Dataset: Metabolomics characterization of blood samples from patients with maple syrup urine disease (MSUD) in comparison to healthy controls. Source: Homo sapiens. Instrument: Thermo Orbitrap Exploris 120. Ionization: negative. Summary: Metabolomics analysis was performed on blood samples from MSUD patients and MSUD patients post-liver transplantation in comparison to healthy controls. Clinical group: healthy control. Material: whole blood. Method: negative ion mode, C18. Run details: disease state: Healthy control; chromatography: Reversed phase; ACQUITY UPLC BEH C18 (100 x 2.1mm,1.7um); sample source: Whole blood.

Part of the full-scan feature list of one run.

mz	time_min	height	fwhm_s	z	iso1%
224.564	1.73	9.6e4	4	-	-
149.061	1.73	9.0e4	3	-	-
340.941	1.73	6.4e4	2	-	-
143.108	1.73	5.9e4	2	-	-
316.167	1.73	5.7e4	1	-	-
581.287	1.73	5.2e4	3	-	-
251.129	1.73	5.2e4	2	-	-
611.217	1.73	5.1e4	2	-	-
648.191	1.73	5.0e4	1	-	-
752.428	1.74	1.1e5	2	1	51
185.082	1.74	8.7e4	5	-	-
119.035	1.74	8.5e4	4	-	-
79.957	1.74	7.4e4	2	-	-
539.250	1.74	6.9e4	2	-	-
516.096	1.74	5.7e4	2	-	-
312.905	1.74	5.4e4	3	-	-
159.835	1.74	4.8e4	11	-	-
131.944	1.74	4.6e5	5	-	-
518.218	1.74	1.7e5	5	1	23
560.101	1.74	8.8e4	2	-	-
492.178	1.74	7.9e4	3	-	-
482.158	1.74	7.3e4	2	-	-
472.661	1.74	7.3e4	3	-	-
517.093	1.74	6.0e4	2	-	-
567.016	1.74	4.9e4	2	-	-
115.921	1.75	7.0e5	1	-	-
476.207	1.75	3.2e5	2	1	19
306.077	1.75	3.1e5	4	1	13
345.155	1.75	2.0e5	2	1	16
656.286	1.75	1.6e5	3	1	40
696.364	1.75	1.5e5	2	1	50
407.208	1.75	1.3e5	5	1	27
432.181	1.75	1.2e5	2	-	-
160.932	1.75	8.7e4	4	-	-
301.166	1.75	6.5e4	6	-	-
164.072	1.75	3.8e5	2	1	9
157.087	1.75	2.4e5	4	-	-
694.370	1.75	1.2e5	1	-	-
431.229	1.75	8.6e4	2	-	-
277.156	1.75	6.5e4	4	-	-
271.119	1.75	5.5e4	5	-	-
141.092	1.75	5.3e4	3	-	-
307.987	1.75	4.8e4	1	-	-
171.030	1.75	4.5e4	36	-	-
516.202	1.76	4.4e5	3	1	23
225.124	1.76	4.3e5	175	1	15
89.024	1.76	4.2e5	5	-	-
228.160	1.76	1.7e5	2	-	-
409.223	1.76	1.5e5	5	-	-
211.098	1.76	9.7e4	3	-	-
241.108	1.76	6.9e4	4	-	-
196.062	1.76	5.5e4	4	-	-
658.302	1.76	1.5e5	2	1	31
426.162	1.76	6.7e4	3	-	-
415.198	1.76	5.6e4	4	-	-
113.061	1.76	5.5e4	7	-	-
329.114	1.76	5.3e4	3	-	-
685.288	1.76	5.3e4	4	-	-
299.150	1.76	4.9e4	11	-	-
495.682	1.76	4.7e4	4	-	-
215.002	1.76	4.6e4	1	-	-
199.007	1.77	7.3e5	2	1	9
385.223	1.77	2.8e5	5	1	25
201.113	1.77	1.4e5	4	-	-
555.154	1.77	1.3e5	3	1	28
239.093	1.77	1.1e5	2	-	-
365.197	1.77	1.0e5	10	-	-
155.071	1.77	8.8e4	7	-	-
855.383	1.77	6.2e4	1	-	-
507.133	1.77	4.8e4	4	-	-
490.223	1.77	4.8e4	6	-	-
243.160	1.77	4.5e5	2	1	14
315.181	1.77	1.2e5	2	-	-
399.203	1.77	7.1e4	7	-	-
639.246	1.77	6.0e4	3	-	-
135.045	1.77	5.6e4	5	-	-
317.161	1.77	5.6e4	7	-	-
660.318	1.77	4.7e4	2	-	-
231.124	1.77	4.5e4	5	-	-
221.082	1.78	5.1e5	2	1	18
297.171	1.78	1.1e5	2	-	-
485.149	1.78	8.2e4	3	-	-
253.072	1.78	5.3e4	2	-	-
315.145	1.78	4.8e4	5	-	-
582.269	1.78	4.7e4	5	-	-
245.049	1.78	4.4e5	2	1	9
217.018	1.78	3.0e5	3	1	10
616.291	1.78	2.4e5	2	1	36
532.234	1.78	2.3e5	2	1	27
162.940	1.78	2.0e5	27	-	-
448.212	1.78	1.3e5	2	1	34
127.113	1.78	1.2e5	1	-	-
263.129	1.78	6.5e4	2	-	-
206.033	1.78	4.9e4	2	-	-
115.921	1.78	7.8e5	3	-	-
201.023	1.78	1.0e5	2	-	-
255.124	1.78	7.2e4	5	-	-
383.153	1.79	4.5e5	2	1	24
224.093	1.79	2.2e5	2	1	12
254.623	1.79	1.3e5	2	-	-
255.160	1.79	9.2e4	6	-	-
565.302	1.79	4.5e4	2	-	-
197.118	1.79	1.1e5	4	-	-
241.145	1.79	1.1e5	7	-	-
341.197	1.79	6.3e4	15	-	-
387.185	1.79	5.9e4	2	-	-
285.134	1.79	5.3e4	6	-	-
341.114	1.79	4.6e4	2	-	-
618.307	1.80	1.1e5	2	1	34
483.133	1.80	9.9e4	6	-	-
215.129	1.80	8.3e4	5	-	-
342.101	1.80	6.9e4	2	-	-
211.025	1.80	6.4e4	2	-	-
498.192	1.80	6.3e4	2	-	-
229.018	1.80	6.2e4	2	-	-
131.944	1.80	6.0e5	4	-	-
89.024	1.80	3.9e5	9	-	-
301.202	1.80	1.4e5	2	-	-
202.948	1.80	1.1e5	12	-	-
174.024	1.80	9.7e4	11	-	-
257.139	1.80	9.0e4	5	-	-
99.045	1.80	8.5e4	5	-	-
401.218	1.80	7.8e4	6	-	-
502.223	1.80	7.2e4	2	-	-
357.156	1.80	6.2e4	4	-	-
216.966	1.80	5.0e4	2	-	-
213.023	1.81	3.6e5	2	-	-
213.113	1.81	1.5e5	2	-	-
352.086	1.81	8.2e4	1	-	-
243.033	1.81	5.6e4	2	-	-
343.140	1.81	5.2e4	5	-	-
297.134	1.81	1.3e5	3	-	-
195.103	1.81	5.8e4	4	-	-
608.248	1.81	5.3e4	8	-	-
394.232	1.81	5.0e4	5	-	-
173.118	1.82	2.1e5	3	-	-
99.926	1.82	1.2e5	9	-	-
263.628	1.82	8.5e4	4	-	-
182.989	1.82	8.2e4	6	-	-
335.102	1.82	5.6e4	3	-	-
580.253	1.82	4.5e4	7	-	-
323.186	1.82	4.5e4	2	-	-
142.925	1.82	7.5e5	28	-	-
202.091	1.82	2.4e5	2	-	-
369.228	1.82	2.3e5	7	-	-
325.202	1.82	1.5e5	10	-	-
369.174	1.82	1.5e5	2	1	23
391.213	1.82	1.5e5	8	1	29
371.244	1.82	7.1e4	4	-	-
159.943	1.82	6.6e4	6	-	-
216.106	1.82	5.9e4	2	-	-
528.264	1.82	5.3e4	2	-	-
413.254	1.82	4.5e4	7	-	-
205.942	1.82	3.1e5	21	-	-
227.129	1.82	2.0e5	5	1	17
138.020	1.82	8.7e4	4	-	-
601.323	1.82	7.8e4	2	-	-
462.228	1.82	7.5e4	1	-	-
240.913	1.82	5.7e4	2	-	-
269.140	1.82	5.6e4	8	-	-
329.197	1.82	4.9e4	8	-	-
517.175	1.82	4.9e4	6	-	-
257.176	1.83	3.8e5	2	1	17
199.134	1.83	3.6e5	3	1	12
383.208	1.83	2.5e5	6	1	26
169.087	1.83	2.0e5	3	-	-
136.040	1.83	1.6e5	3	-	-
165.041	1.83	1.6e5	2	-	-
175.021	1.83	1.0e5	12	-	-
160.932	1.83	9.6e4	4	-	-
229.942	1.83	7.8e4	13	-	-
303.961	1.83	7.2e4	33	-	-
281.140	1.83	5.4e4	2	-	-
566.274	1.83	5.0e4	7	-	-
500.207	1.83	2.2e5	2	1	23
413.200	1.83	2.0e5	2	1	27
259.112	1.83	1.4e5	2	-	-
287.223	1.83	1.3e5	2	-	-
222.077	1.83	7.1e4	1	-	-
311.187	1.83	5.5e4	9	-	-
329.233	1.84	3.1e5	4	1	23
236.096	1.84	6.8e4	2	-	-
474.228	1.84	5.3e4	2	-	-
289.166	1.84	4.7e4	8	-	-
185.118	1.84	2.6e5	4	-	-
165.092	1.84	2.0e5	2	-	-
253.145	1.84	1.6e5	3	-	-
229.054	1.84	8.4e4	2	-	-
283.155	1.84	8.2e4	8	-	-
381.192	1.84	6.3e4	13	-	-
188.040	1.84	4.7e4	13	-	-
215.165	1.85	2.3e5	2	-	-
564.258	1.85	1.5e5	5	1	29
515.159	1.85	1.1e5	6	1	27
329.114	1.85	8.3e4	3	-	-
539.159	1.85	7.3e4	5	-	-
209.155	1.85	5.5e4	3	-	-
280.622	1.85	5.0e4	1	-	-
496.094	1.85	4.8e4	2	-	-
194.987	1.85	4.8e4	2	-	-
